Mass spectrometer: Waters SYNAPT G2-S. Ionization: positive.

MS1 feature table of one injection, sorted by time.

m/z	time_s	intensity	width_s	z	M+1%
715.491	737	4.3e2	25	1	65
820.620	737	4.2e2	5	-	-
421.352	737	3.9e2	14	-	-
335.126	737	3.1e2	33	-	-
768.668	737	3.0e2	16	-	-
414.269	737	2.9e2	18	-	-
441.321	737	2.8e2	13	-	-
815.593	737	2.6e2	13	-	-
720.520	738	5.8e2	5	-	-
777.544	738	4.0e2	55	-	-
594.458	738	4.0e2	45	-	-
513.383	738	2.9e2	21	-	-
701.532	739	5.8e2	25	-	-
280.097	739	5.2e2	32	-	-
189.113	739	3.7e2	28	-	-
399.251	739	3.5e2	16	-	-
610.186	739	3.2e2	41	-	-
305.304	739	2.9e2	25	-	-
351.258	739	2.9e2	16	-	-
732.579	739	2.8e2	14	-	-
268.263	739	2.8e2	36	-	-
858.618	739	2.7e2	12	-	-
724.608	739	2.5e2	6	-	-
542.566	740	7.5e2	8	-	-
402.358	740	6.2e2	53	-	-
718.512	740	5.5e2	18	-	-
704.549	740	4.2e2	11	-	-
677.482	740	3.6e2	11	-	-
363.311	740	3.5e2	44	-	-
910.798	740	3.4e2	18	-	-
785.571	740	3.0e2	10	-	-
775.575	740	2.9e2	10	-	-
313.276	740	2.9e2	7	-	-
703.442	740	2.8e2	29	-	-
639.475	740	2.4e2	9	-	-
199.126	740	2.2e2	17	-	-
747.559	741	6.8e2	4	1	56
519.139	741	5.7e2	7	-	-
705.548	741	5.2e2	14	-	-
484.255	741	4.5e2	34	-	-
101.060	741	4.2e2	7	-	-
673.506	741	3.7e2	16	-	-
170.097	741	2.6e2	9	-	-
579.334	741	1.9e2	8	-	-
281.051	742	8.2e2	6	-	-
517.336	742	6.0e2	31	-	-
696.576	742	5.6e2	18	-	-
814.579	742	5.5e2	18	-	-
870.650	742	5.2e2	11	-	-
759.563	742	4.5e2	18	-	-
927.723	742	3.9e2	16	-	-
377.327	742	3.8e2	15	-	-
201.003	742	3.7e2	79	-	-
451.174	742	2.9e2	11	-	-
835.619	742	2.7e2	12	-	-
715.588	742	2.6e2	26	-	-
685.436	742	2.5e2	8	-	-
670.562	742	2.1e2	8	-	-
717.508	744	1.1e3	12	-	-
489.288	744	9.4e2	136	-	-
913.749	744	9.3e2	43	-	-
533.310	744	8.9e2	25	-	-
171.150	744	6.6e2	56	-	-
705.541	744	6.3e2	24	-	-
666.640	744	5.7e2	25	1	51
839.288	744	4.8e2	42	-	-
719.507	744	4.6e2	9	-	-
715.479	744	4.4e2	9	-	-
944.703	744	4.1e2	33	-	-
726.624	744	3.5e2	15	-	-
718.566	744	3.2e2	11	-	-
773.628	744	3.2e2	15	-	-
715.550	744	2.8e2	12	-	-
730.568	744	2.7e2	15	-	-
703.495	744	2.7e2	11	-	-
551.347	744	2.5e2	10	-	-
423.217	744	2.4e2	14	-	-
435.201	744	2.3e2	10	-	-
882.766	745	5.7e2	10	-	-
594.370	745	5.5e2	85	-	-
217.105	745	5.4e2	45	-	-
731.523	745	5.2e2	17	-	-
731.578	745	4.0e2	40	-	-
677.522	745	4.0e2	12	-	-
775.590	745	3.3e2	18	-	-
335.126	745	3.3e2	6	-	-
729.561	745	3.1e2	28	-	-
593.441	745	2.9e2	17	-	-
507.317	745	2.5e2	12	-	-
694.543	746	5.5e2	10	-	-
517.429	746	4.5e2	51	-	-
887.723	746	4.0e2	84	-	-
909.703	746	3.1e2	6	-	-
584.473	746	2.8e2	29	-	-
381.111	746	2.8e2	14	-	-
701.574	746	2.4e2	11	-	-
584.407	746	2.0e2	10	-	-
712.608	747	5.1e2	15	-	-
720.525	747	5.0e2	39	1	63
335.171	747	4.7e2	11	-	-
